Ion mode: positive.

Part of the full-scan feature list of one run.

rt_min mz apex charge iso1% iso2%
14.62 965.537 9.4e1 - - -
14.62 270.598 3.9e1 - - -
14.62 374.305 3.0e1 - - -
14.62 673.422 2.5e1 - - -
14.62 674.424 2.3e1 - - -
14.62 536.185 2.1e1 - - -
14.63 143.964 4.2e1 - - -
14.63 291.610 2.9e1 - - -
14.63 353.320 2.8e1 - - -
14.63 839.470 2.4e1 - - -
14.63 532.483 2.2e1 - - -
14.64 352.318 5.7e1 - - -
14.65 578.190 3.0e1 - - -
14.65 304.977 2.9e1 - - -
14.65 1009.494 2.4e1 - - -
14.65 1101.552 7.7e1 - - -
14.65 780.259 6.0e1 - - -
14.65 388.137 5.6e1 2 47 -
14.65 589.242 5.3e1 - - -
14.65 696.348 5.2e1 - - -
14.65 1296.600 5.0e1 - - -
14.65 966.538 4.6e1 - - -
14.65 739.224 4.5e1 - - -
14.65 684.379 3.9e1 - - -
14.65 588.749 3.4e1 - - -
14.65 873.348 3.3e1 - - -
14.65 811.383 3.2e1 - - -
14.65 433.230 3.2e1 - - -
14.65 112.517 3.0e1 - - -
14.65 636.634 2.3e1 - - -
14.65 417.235 2.1e1 - - -
14.66 721.374 8.8e1 - - -
14.66 367.624 7.3e1 - - -
14.66 1141.550 5.9e1 1 57 -
14.66 1304.642 5.5e1 - - -
14.66 639.114 4.4e1 - - -
14.66 389.135 3.7e1 - - -
14.66 1121.578 3.3e1 - - -
14.66 360.109 3.0e1 - - -
14.66 701.838 2.5e1 2 128 -
14.66 1367.743 2.4e1 - - -
14.66 831.386 2.2e1 - - -
14.67 497.311 7.2e1 1 38 -
14.67 989.522 5.4e1 - - -
14.67 665.348 4.8e1 - - -
14.67 543.194 4.8e1 - - -
14.67 1295.606 3.7e1 - - -
14.67 615.394 2.7e1 - - -
14.67 620.620 2.1e1 - - -
14.68 754.503 6.3e1 1 69 -
14.68 508.271 5.0e1 - - -
14.68 639.130 4.4e1 - - -
14.68 988.517 3.3e1 - - -
14.68 601.420 3.0e1 - - -
14.68 335.260 3.0e1 - - -
14.68 991.542 2.9e1 - - -
14.68 618.417 2.4e1 - - -
14.68 647.386 2.3e1 - - -
14.69 547.400 7.2e1 1 44 -
14.69 383.184 5.9e1 2 52 -
14.69 243.889 4.2e1 - - -
14.69 633.419 3.1e1 - - -
14.69 383.682 3.1e1 - - -
14.69 468.280 2.8e1 - - -
14.69 534.494 2.7e1 - - -
14.70 626.316 4.5e1 - - -
14.70 431.223 4.1e1 - - -
14.70 624.318 3.9e1 2 84 -
14.70 269.176 3.5e1 - - -
14.70 269.080 2.7e1 - - -
14.70 450.263 2.6e1 - - -
14.70 616.416 2.4e1 - - -
14.71 527.233 3.4e1 - - -
14.71 384.185 3.4e1 - - -
14.71 513.231 2.2e1 - - -
14.71 987.520 7.0e1 - - -
14.71 271.093 6.7e1 2 38 -
14.71 1023.462 6.2e1 1 54 -
14.71 625.831 2.8e1 - - -
14.72 182.962 3.3e1 - - -
14.72 947.534 2.6e1 - - -
14.72 272.092 2.1e1 - - -
14.73 543.201 4.9e1 1 48 -
14.73 512.232 3.6e1 - - -
14.74 687.126 2.9e1 1 55 -
14.75 291.612 4.1e1 - - -
14.75 527.240 3.9e1 - - -
14.75 433.239 3.3e1 - - -
14.76 967.553 9.5e1 - - -
14.76 691.441 6.1e1 1 51 -
14.76 685.120 3.1e1 - - -
14.76 582.233 2.1e1 - - -
14.76 270.595 3.7e1 - - -
14.76 531.405 3.1e1 - - -
14.76 541.392 2.9e1 - - -
14.76 749.443 2.8e1 - - -
14.76 502.221 2.5e1 - - -
14.76 537.199 2.4e1 - - -
14.77 449.261 9.4e1 - - -
14.77 485.286 8.3e1 1 30 -
14.77 1025.474 3.6e1 - - -
14.77 665.368 3.2e1 - - -
14.77 510.504 2.1e1 - - -
14.78 949.538 2.5e1 - - -
14.78 337.272 2.3e1 - - -
14.78 624.633 2.1e1 - - -
14.79 354.335 5.7e1 - - -
14.79 243.886 5.4e1 - - -
14.79 520.489 2.3e1 - - -
14.80 989.532 7.0e1 - - -
14.80 376.320 3.0e1 - - -
14.80 468.455 2.2e1 - - -
14.80 527.428 2.1e1 - - -
14.81 540.196 7.1e1 - - -
14.81 271.096 4.8e1 - - -
14.81 304.976 3.7e1 - - -
14.81 552.551 2.3e1 - - -
14.82 542.197 5.3e1 - - -
14.82 509.417 4.9e1 - - -
14.82 454.222 2.6e1 - - -
14.82 580.574 2.2e1 - - -
14.82 540.186 6.5e1 - - -
14.82 685.132 2.6e1 - - -
14.82 713.198 2.2e1 - - -
14.82 539.530 2.1e1 - - -
14.83 687.126 3.1e1 - - -
14.83 506.469 2.5e1 - - -
14.83 578.200 2.2e1 - - -
14.84 990.548 4.1e1 - - -
14.84 291.614 2.7e1 - - -
14.84 552.543 2.3e1 - - -
14.85 141.986 4.0e1 - - -
14.85 564.537 3.2e1 - - -
14.85 544.200 2.1e1 - - -
14.86 639.124 4.1e1 - - -
14.86 284.913 3.6e1 - - -
14.86 968.545 2.8e1 - - -
14.86 608.613 2.6e1 - - -
14.86 315.282 2.6e1 - - -
14.87 302.977 9.6e1 - - -
14.87 449.257 7.9e1 - - -
14.87 641.123 3.5e1 - - -
14.87 540.548 2.7e1 - - -
14.87 620.611 2.7e1 1 56 -
14.87 245.883 2.3e1 - - -
14.88 542.203 6.0e1 - - -
14.88 600.416 4.1e1 1 51 -
14.88 617.416 3.6e1 - - -
14.88 265.252 3.3e1 - - -
14.88 554.558 2.4e1 - - -
14.88 618.601 2.4e1 - - -
14.88 615.407 2.3e1 - - -
14.89 483.265 3.8e1 - - -
14.89 617.430 3.3e1 - - -
14.89 636.644 2.8e1 - - -
14.89 590.566 2.7e1 - - -
14.89 582.216 2.5e1 - - -
14.91 1025.471 3.7e1 - - -
14.91 520.486 3.5e1 - - -
14.91 568.588 2.5e1 - - -
14.91 544.488 2.4e1 - - -
14.92 599.413 4.6e1 - - -
14.92 536.518 3.0e1 - - -
14.92 142.992 2.9e1 - - -
14.92 223.985 2.6e1 - - -
14.93 509.282 3.2e1 - - -
14.93 990.528 3.0e1 - - -
14.93 582.596 2.7e1 - - -
14.93 527.238 2.6e1 - - -
14.93 687.138 3.5e1 - - -
14.93 620.617 3.1e1 - - -
14.93 578.565 2.8e1 - - -
14.93 540.542 2.4e1 - - -
14.93 648.648 2.2e1 - - -
14.94 564.547 3.5e1 - - -
14.94 562.533 3.0e1 - - -
14.94 496.480 2.7e1 - - -
14.94 548.522 2.6e1 - - -
14.95 641.125 3.2e1 - - -
14.95 522.501 2.8e1 - - -
14.96 284.911 4.2e1 - - -
14.96 494.471 3.0e1 - - -
14.97 243.885 7.5e1 - - -
14.97 542.198 5.4e1 - - -
14.97 429.266 3.8e1 - - -
14.97 508.490 3.4e1 - - -
14.97 450.275 2.8e1 - - -
14.98 468.283 2.9e1 - - -
14.98 592.586 2.6e1 - - -
14.98 395.364 2.6e1 - - -
14.98 527.230 2.2e1 - - -
14.98 632.596 2.1e1 - - -
14.98 263.240 6.1e1 - - -
14.98 304.972 4.3e1 - - -
14.98 608.616 2.7e1 - - -
14.98 582.228 2.5e1 - - -
14.98 596.599 2.2e1 - - -
14.99 270.090 4.6e1 - - -
14.99 554.571 3.6e1 - - -
14.99 486.285 3.1e1 - - -
14.99 578.561 3.0e1 - - -
14.99 245.226 3.0e1 - - -
14.99 646.615 2.5e1 - - -
14.99 341.164 2.5e1 - - -
15.00 830.503 6.1e1 1 48 -
15.00 186.980 4.6e1 - - -
15.00 245.880 4.1e1 - - -
15.00 620.607 3.2e1 - - -
15.00 790.524 2.2e1 - - -
15.01 566.560 3.7e1 - - -
15.01 399.391 3.3e1 - - -
15.01 590.573 3.1e1 - - -
15.01 540.537 2.5e1 - - -
15.01 588.548 2.4e1 - - -
15.02 543.199 8.0e1 - - -
15.02 223.985 2.5e1 - - -
15.03 542.206 6.5e1 - - -
15.03 610.630 3.0e1 - - -
15.03 634.629 2.7e1 - - -
15.03 526.538 2.6e1 - - -
15.03 607.601 2.1e1 - - -
15.04 969.561 5.5e1 - - -
15.04 767.463 3.2e1 - - -
15.04 510.498 3.1e1 - - -
15.04 568.573 2.5e1 - - -
15.04 650.653 2.5e1 - - -
15.04 682.159 2.3e1 - - -
15.04 709.116 2.2e1 - - -
15.05 621.263 9.0e1 - - -
15.05 975.567 7.6e1 - - -
15.05 543.208 7.6e1 - - -
15.05 992.546 4.4e1 - - -
15.05 145.953 3.8e1 - - -
15.05 283.281 2.7e1 - - -
15.05 646.624 2.5e1 - - -
15.05 593.573 2.4e1 - - -
15.05 630.592 2.4e1 - - -
15.05 977.572 2.2e1 - - -
15.05 687.124 2.1e1 - - -
15.06 538.528 3.6e1 - - -
15.06 522.506 3.3e1 - - -
15.06 453.783 2.6e1 - - -
15.06 602.559 2.4e1 - - -
15.07 713.482 5.7e1 - - -
15.07 551.425 4.2e1 - - -
15.07 223.990 3.8e1 - - -
15.07 608.605 3.7e1 - - -
15.07 590.558 3.3e1 - - -
15.07 611.460 2.2e1 - - -
15.08 533.422 8.6e1 - - -
15.08 449.262 7.1e1 - - -
15.08 536.507 4.1e1 - - -
15.08 265.253 3.8e1 - - -
15.08 385.201 3.3e1 - - -
15.08 576.539 3.2e1 - - -
15.08 644.603 2.3e1 - - -
15.09 730.506 5.2e1 - - -
15.09 357.295 4.2e1 - - -
15.09 510.504 3.7e1 - - -
15.09 714.495 2.9e1 - - -
15.09 512.511 2.9e1 - - -
15.09 627.340 2.5e1 - - -
15.09 509.272 3.7e1 - - -
15.09 560.512 3.5e1 - - -
15.09 622.622 3.5e1 - - -
15.09 138.980 3.2e1 - - -
15.09 546.496 3.1e1 - - -
15.09 715.212 2.1e1 - - -
15.10 733.453 6.7e1 1 53 -
15.10 309.295 5.6e1 - - -
15.10 580.205 3.9e1 - - -
15.10 992.567 3.5e1 - - -
15.10 641.136 3.0e1 - - -
15.10 648.637 2.9e1 1 62 -
15.10 611.473 2.8e1 - - -
15.10 579.577 2.2e1 - - -
15.11 539.199 4.5e1 - - -
15.11 548.515 4.0e1 - - -
15.11 540.548 3.0e1 - - -
15.11 239.235 2.9e1 - - -
15.11 650.665 2.8e1 - - -
15.11 630.600 2.8e1 - - -
15.12 559.385 3.4e1 - - -
15.12 610.621 2.7e1 - - -
15.12 638.643 2.6e1 - - -
15.13 243.884 7.7e1 - - -
15.13 991.548 7.0e1 1 53 -
15.13 115.965 6.0e1 - - -
15.13 145.960 5.6e1 - - -
15.13 767.449 2.5e1 - - -
15.13 270.285 2.1e1 - - -
15.13 110.017 2.1e1 - - -
15.14 562.539 4.1e1 - - -
15.14 534.491 3.5e1 - - -
15.14 578.565 3.4e1 - - -
15.14 496.485 3.4e1 - - -
15.14 641.126 3.1e1 - - -
15.14 506.469 2.9e1 - - -
15.14 494.476 2.6e1 - - -
15.15 101.507 4.4e1 - - -
15.15 245.884 3.7e1 - - -
15.15 565.545 2.6e1 - - -
15.15 468.277 2.4e1 - - -
15.15 684.143 2.2e1 - - -
15.15 449.262 5.9e1 - - -
15.15 646.625 3.6e1 - - -
15.15 574.529 3.2e1 1 57 -
15.15 512.522 3.0e1 - - -
15.15 687.132 2.6e1 - - -
15.16 302.976 9.2e1 - - -
15.16 543.201 8.7e1 - - -
15.16 381.208 3.3e1 - - -
15.16 632.618 2.8e1 - - -
15.16 146.979 2.7e1 - - -
15.16 516.342 2.6e1 - - -
15.16 544.211 2.5e1 - - -
15.17 564.552 4.2e1 - - -
15.17 538.532 4.1e1 1 52 -
15.17 100.956 3.1e1 - - -
15.17 468.285 2.5e1 - - -
15.17 660.652 2.5e1 - - -
15.17 492.450 2.3e1 - - -
15.17 470.466 2.1e1 - - -
15.18 112.516 9.6e1 - - -
15.18 600.414 5.4e1 - - -
15.18 617.411 5.4e1 - - -
15.18 552.540 4.2e1 - - -
15.18 582.583 4.1e1 - - -
15.18 596.603 3.8e1 - - -
15.18 616.412 3.4e1 - - -
15.18 831.521 3.2e1 - - -
15.18 709.125 2.8e1 - - -
15.18 1025.477 2.6e1 - - -
15.19 871.504 8.5e1 1 44 21
15.19 515.354 6.2e1 - - -
15.19 599.408 4.5e1 - - -
15.19 522.507 4.4e1 - - -
15.19 580.577 3.7e1 - - -
15.19 633.413 3.6e1 - - -
15.19 609.183 3.1e1 - - -
15.19 652.670 2.6e1 - - -
15.20 617.422 5.9e1 - - -
15.20 540.551 3.3e1 - - -
15.20 510.392 2.5e1 - - -
15.20 536.523 5.2e1 - - -
15.20 969.548 4.4e1 - - -
15.20 632.605 3.1e1 - - -
15.20 114.015 2.8e1 - - -
15.20 554.561 2.8e1 - - -
15.21 101.009 3.9e1 - - -
15.21 508.485 3.7e1 - - -
15.21 266.119 3.4e1 - - -
15.21 304.975 3.3e1 - - -
15.21 447.247 3.2e1 - - -
15.22 578.562 4.3e1 - - -
15.22 453.781 3.0e1 - - -
15.22 465.260 2.9e1 - - -
15.22 304.970 2.7e1 - - -
15.22 506.261 2.6e1 - - -
15.22 674.661 2.3e1 - - -
15.22 480.444 2.2e1 - - -
15.23 524.519 3.8e1 - - -
15.23 223.990 3.5e1 - - -
15.23 636.630 3.2e1 - - -
15.23 1013.538 2.8e1 - - -
15.23 110.018 2.5e1 - - -
15.23 447.255 2.2e1 - - -
15.23 296.127 2.1e1 - - -
15.24 165.991 5.1e1 - - -
15.24 142.989 4.2e1 - - -
15.24 588.548 3.5e1 - - -
15.24 799.526 3.1e1 - - -
15.24 531.269 3.0e1 - - -
15.24 664.660 2.7e1 - - -
15.24 591.567 2.1e1 - - -
15.24 649.633 2.1e1 - - -
15.25 100.011 6.1e1 - - -
15.25 562.527 4.5e1 - - -
15.25 662.651 3.7e1 - - -
15.25 560.522 3.3e1 - - -
15.25 496.490 3.3e1 - - -
15.25 577.552 2.6e1 - - -
15.25 567.559 2.2e1 - - -
15.25 609.189 2.2e1 - - -
15.26 140.995 8.0e1 - - -
15.26 564.554 5.2e1 - - -
15.26 688.671 2.8e1 - - -
15.26 272.123 2.6e1 - - -
15.26 572.524 2.4e1 - - -
15.26 968.583 2.1e1 - - -
15.26 548.520 5.2e1 1 50 -
15.26 568.576 3.8e1 - - -
15.26 620.598 3.8e1 - - -
15.26 223.993 3.2e1 - - -
15.26 308.298 3.0e1 - - -
15.26 709.105 2.5e1 - - -
15.26 656.592 2.2e1 - - -
15.27 471.330 7.0e1 - - -
15.27 449.266 5.3e1 - - -
15.27 544.211 2.6e1 - - -
